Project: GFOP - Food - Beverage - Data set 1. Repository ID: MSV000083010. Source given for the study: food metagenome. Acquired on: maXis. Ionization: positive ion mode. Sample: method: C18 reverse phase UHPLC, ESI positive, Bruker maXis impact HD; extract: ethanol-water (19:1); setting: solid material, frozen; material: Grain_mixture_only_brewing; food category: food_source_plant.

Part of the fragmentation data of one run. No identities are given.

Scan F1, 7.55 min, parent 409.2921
vs (> 60 %):
409.2942
s (25–60 %):
132.1040	86.0970
m (5–25 %):
147.1181	279.2330	133.1040	95.0848	353.2118	121.1021	153.1253	261.2346	145.1031	406.3518
w (≤ 5 %):
165.1254

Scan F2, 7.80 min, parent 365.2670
vs (> 60 %):
363.3004
s (25–60 %):
345.2913
m (5–25 %):
346.2942	137.1068	365.2636	193.1658	277.2115	317.2914

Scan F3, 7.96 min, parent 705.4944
vs (> 60 %):
705.4918
m (5–25 %):
703.4727	184.0708
w (≤ 5 %):
702.4817	355.2108

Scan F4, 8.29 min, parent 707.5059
vs (> 60 %):
707.5051
s (25–60 %):
705.4916
m (5–25 %):
393.2609	337.2346
w (≤ 5 %):
394.2603	704.4774

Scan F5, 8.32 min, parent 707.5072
vs (> 60 %):
707.5063
s (25–60 %):
705.4901
m (5–25 %):
184.0742
w (≤ 5 %):
337.2354	704.4666

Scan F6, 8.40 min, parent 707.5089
vs (> 60 %):
707.5069	705.4905
w (≤ 5 %):
704.4847	184.0755

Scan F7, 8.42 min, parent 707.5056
vs (> 60 %):
707.5071	705.4913
m (5–25 %):
184.0755
w (≤ 5 %):
704.4810

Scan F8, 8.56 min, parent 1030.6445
vs (> 60 %):
1030.6423
w (≤ 5 %):
780.5443

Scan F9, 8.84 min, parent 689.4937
vs (> 60 %):
689.4973
m (5–25 %):
337.2379	687.4818	393.2615
w (≤ 5 %):
338.2435	394.2690	375.2498	335.2215	319.2244

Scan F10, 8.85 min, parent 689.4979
vs (> 60 %):
689.4979
m (5–25 %):
687.4819	337.2355	393.2602
w (≤ 5 %):
338.2396	391.2437	319.2283	335.2153	394.2672	375.2492

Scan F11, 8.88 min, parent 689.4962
vs (> 60 %):
689.4969
m (5–25 %):
687.4820
w (≤ 5 %):
337.2365	393.2581	559.3908	335.2199	394.2611	338.2389	687.4000

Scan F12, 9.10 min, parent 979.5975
vs (> 60 %):
979.5947
m (5–25 %):
807.5643
w (≤ 5 %):
575.4942	310.3144	306.2813	282.2819	780.5518	699.3528	336.2607	338.2716	806.5696	146.9865	335.2535	605.5500

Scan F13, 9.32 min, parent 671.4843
vs (> 60 %):
671.4860
m (5–25 %):
319.2301	375.2493	575.5126
w (≤ 5 %):
376.2574	668.4532	263.2363

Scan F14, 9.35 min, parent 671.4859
vs (> 60 %):
671.4869
w (≤ 5 %):
575.5086	576.5179

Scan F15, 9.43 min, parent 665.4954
vs (> 60 %):
665.4998
m (5–25 %):
622.0267	353.2384	409.2603
w (≤ 5 %):
663.4826

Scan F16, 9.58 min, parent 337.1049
vs (> 60 %):
298.3102
m (5–25 %):
256.2630	299.3201
w (≤ 5 %):
257.2635

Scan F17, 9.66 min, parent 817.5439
vs (> 60 %):
817.5447
s (25–60 %):
184.0728
m (5–25 %):
521.3104	537.3022
w (≤ 5 %):
338.2772	337.2743	631.5658	673.6110	319.2227	336.2680

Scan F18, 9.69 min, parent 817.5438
vs (> 60 %):
817.5460	184.0729
m (5–25 %):
537.3038	673.6155
w (≤ 5 %):
521.3135	522.3130	631.5673	307.2596	86.0975	674.6194

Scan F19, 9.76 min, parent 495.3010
vs (> 60 %):
495.3011
m (5–25 %):
184.0746
w (≤ 5 %):
104.1079

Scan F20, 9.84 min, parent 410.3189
vs (> 60 %):
151.0746
s (25–60 %):
191.1065
m (5–25 %):
150.0692	152.0835	189.0890	206.1300	107.0843	165.0926	109.1002	410.3163	135.1121	203.1121	163.0746	175.0745

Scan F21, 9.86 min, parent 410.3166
vs (> 60 %):
151.0751
m (5–25 %):
191.1052	177.0903	189.0913	206.1291	150.0673	152.0779	135.1174	203.1017	217.1247	205.1211	259.1685
w (≤ 5 %):
109.1017	81.0705

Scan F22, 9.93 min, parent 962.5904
vs (> 60 %):
962.5898
m (5–25 %):
681.3486	683.3599
w (≤ 5 %):
307.2640	682.3582	338.2742	335.2616	616.5027	799.5319	339.2879	684.3683	261.2176	336.2554	529.3911

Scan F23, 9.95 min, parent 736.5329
vs (> 60 %):
736.5329
m (5–25 %):
184.0743	308.2957	733.5626	734.5614
w (≤ 5 %):
185.0763

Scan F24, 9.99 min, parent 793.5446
vs (> 60 %):
793.5421	184.0740
m (5–25 %):
791.6396	537.3103	185.0755	790.6332	313.2735	791.5200
w (≤ 5 %):
790.4954

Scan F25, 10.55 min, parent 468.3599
vs (> 60 %):
466.5351
m (5–25 %):
203.1057	165.0903	422.3201	189.0889	164.0832	217.1203
w (≤ 5 %):
190.0973	243.1390	230.1251	201.0916	218.1232	175.0757

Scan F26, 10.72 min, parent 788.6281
vs (> 60 %):
608.5612	184.0732
s (25–60 %):
626.5695	609.5656	280.2640
m (5–25 %):
262.2551	590.5533	627.5717	298.2750	281.2675	328.3210	263.2391	610.5676	785.5986

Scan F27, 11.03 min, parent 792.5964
vs (> 60 %):
792.5973
w (≤ 5 %):
262.2544	184.0720	307.2636	789.6111	598.5635	789.5229	195.0027

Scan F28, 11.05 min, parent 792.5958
vs (> 60 %):
792.5959
w (≤ 5 %):
184.0730	195.0076	307.2660	790.6327	262.2610	790.5082	337.2766	789.5477

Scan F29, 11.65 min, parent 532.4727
vs (> 60 %):
532.4722
s (25–60 %):
514.4661
w (≤ 5 %):
381.7913

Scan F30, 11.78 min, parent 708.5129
vs (> 60 %):
551.3287	607.3901	663.4552	495.2666
s (25–60 %):
664.4568	608.3957	552.3316
m (5–25 %):
496.2686	439.2027	665.4583	609.3867
w (≤ 5 %):
553.3397	497.2730	663.3069

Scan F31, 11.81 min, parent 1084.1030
vs (> 60 %):
307.2646	1084.0962
s (25–60 %):
263.2383
m (5–25 %):
308.2675	245.2270	133.0849	882.5357	177.1143	309.2763	195.1223	239.1473	883.0399	883.5388	283.1686

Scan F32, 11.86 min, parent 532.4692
vs (> 60 %):
532.4718
s (25–60 %):
514.4644
m (5–25 %):
515.4655	390.3674
w (≤ 5 %):
282.2839	391.3744	318.7919	381.8004	516.4672

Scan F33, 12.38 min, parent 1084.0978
vs (> 60 %):
307.2632	1084.0972
s (25–60 %):
263.2366
m (5–25 %):
133.0886	308.2681	245.2273	883.0305	239.1505	585.4000	193.1596	1036.1627	161.1321	147.1151	882.5169

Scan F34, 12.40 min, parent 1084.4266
vs (> 60 %):
307.2636	1084.4308
s (25–60 %):
263.2374	308.2668
m (5–25 %):
133.0867	245.2288	149.1349	89.0614	281.2455	309.2721	111.1158	602.4763	239.1469	177.1106

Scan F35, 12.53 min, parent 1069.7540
vs (> 60 %):
307.2633	1069.7596
s (25–60 %):
263.2365
m (5–25 %):
308.2712	133.0854	245.2259	309.2771	860.5213	1068.0833	861.0178	264.2410	1066.8049	821.6059	167.1432

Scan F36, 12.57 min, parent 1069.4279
vs (> 60 %):
307.2653	1069.4274
s (25–60 %):
308.2690
m (5–25 %):
263.2355	860.5266	245.2264	882.5323	133.0876	177.1116	585.4054	310.2882	181.1602	195.1240	1067.2759

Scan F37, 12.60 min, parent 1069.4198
vs (> 60 %):
307.2656	1069.4277
m (5–25 %):
263.2351	308.2691	245.2254	861.0164	133.0842	97.1002	309.2770	1065.8010	307.2284	193.1613	585.3985	794.4778

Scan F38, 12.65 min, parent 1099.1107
vs (> 60 %):
307.2641
s (25–60 %):
1099.1091
m (5–25 %):
263.2391	308.2654	245.2260	133.0842	195.1227	239.1534	309.2808	1097.4292
w (≤ 5 %):
482.3219	307.1992	657.3658	189.1657

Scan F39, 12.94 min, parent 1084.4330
vs (> 60 %):
307.2633	1084.4357
s (25–60 %):
263.2383	308.2653
m (5–25 %):
882.5344	245.2271	133.0857	883.0381	239.1483	585.3909	264.2393	309.2826	1031.6544	179.1794

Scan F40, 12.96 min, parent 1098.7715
vs (> 60 %):
307.2632	1098.7817
m (5–25 %):
308.2666	133.0862	263.2362	245.2237	264.2378	177.1137	281.2472	137.1335	309.2776	195.1228	307.2110	193.1583

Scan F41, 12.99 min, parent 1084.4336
vs (> 60 %):
307.2645	1084.4324
s (25–60 %):
263.2379
m (5–25 %):
308.2679	882.5295	133.0866	245.2324	283.1748	883.0416	239.1501	161.1341	193.1604	309.2739	195.1249
